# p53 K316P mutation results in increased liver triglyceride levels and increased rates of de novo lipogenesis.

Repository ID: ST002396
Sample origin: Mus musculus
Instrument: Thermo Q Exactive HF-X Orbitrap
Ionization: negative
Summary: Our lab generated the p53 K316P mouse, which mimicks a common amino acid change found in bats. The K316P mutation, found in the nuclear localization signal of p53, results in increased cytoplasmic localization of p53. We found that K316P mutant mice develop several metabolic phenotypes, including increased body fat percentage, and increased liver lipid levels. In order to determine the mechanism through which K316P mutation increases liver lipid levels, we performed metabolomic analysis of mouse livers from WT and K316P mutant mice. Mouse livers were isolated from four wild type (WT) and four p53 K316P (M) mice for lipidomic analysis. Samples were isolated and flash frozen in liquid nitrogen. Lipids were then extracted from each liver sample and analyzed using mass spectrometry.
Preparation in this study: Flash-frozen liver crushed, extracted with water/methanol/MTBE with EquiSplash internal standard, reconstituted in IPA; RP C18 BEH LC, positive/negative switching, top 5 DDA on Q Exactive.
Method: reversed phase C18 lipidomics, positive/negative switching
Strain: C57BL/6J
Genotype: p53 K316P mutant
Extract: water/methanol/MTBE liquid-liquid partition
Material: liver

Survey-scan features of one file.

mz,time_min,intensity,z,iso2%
369.037,14.85,7.5e4,-,-
1012.044,14.87,2.4e5,-,-
324.991,14.87,1.4e5,-,-
487.001,14.87,1.3e5,-,-
502.995,14.87,1.2e5,-,-
394.995,14.87,1.2e5,-,-
672.471,14.87,1.1e5,-,-
509.023,14.87,1.0e5,-,-
344.997,14.87,1.0e5,-,-
770.078,14.87,8.9e4,-,-
1065.934,14.90,3.9e5,1,-
1470.951,14.90,2.0e5,1,-
429.017,14.90,1.3e5,-,-
1666.961,14.90,1.2e5,-,-
555.008,14.90,1.2e5,-,-
591.610,14.90,1.2e5,-,-
1202.841,14.90,1.1e5,-,-
958.883,14.92,8.4e5,1,30
440.999,14.92,1.7e5,-,-
1566.965,14.92,1.7e5,-,-
832.512,14.92,1.2e5,-,-
492.992,14.92,1.0e5,-,-
425.023,14.92,9.2e4,-,-
439.019,14.92,8.8e4,-,-
922.838,14.94,4.4e5,-,-
333.136,14.94,1.4e5,-,-
436.986,14.94,1.0e5,-,-
493.011,14.94,9.9e4,-,-
262.995,14.94,9.3e4,-,-
282.982,14.96,1.3e5,-,-
361.010,14.96,1.2e5,-,-
439.002,14.96,1.2e5,-,-
567.008,14.96,1.1e5,-,-
864.518,14.99,1.6e5,-,-
454.037,14.99,1.6e5,-,-
480.992,14.99,1.3e5,-,-
305.003,14.99,1.1e5,-,-
316.948,14.99,1.1e5,-,-
220.984,14.99,9.6e4,-,-
491.033,14.99,9.2e4,-,-
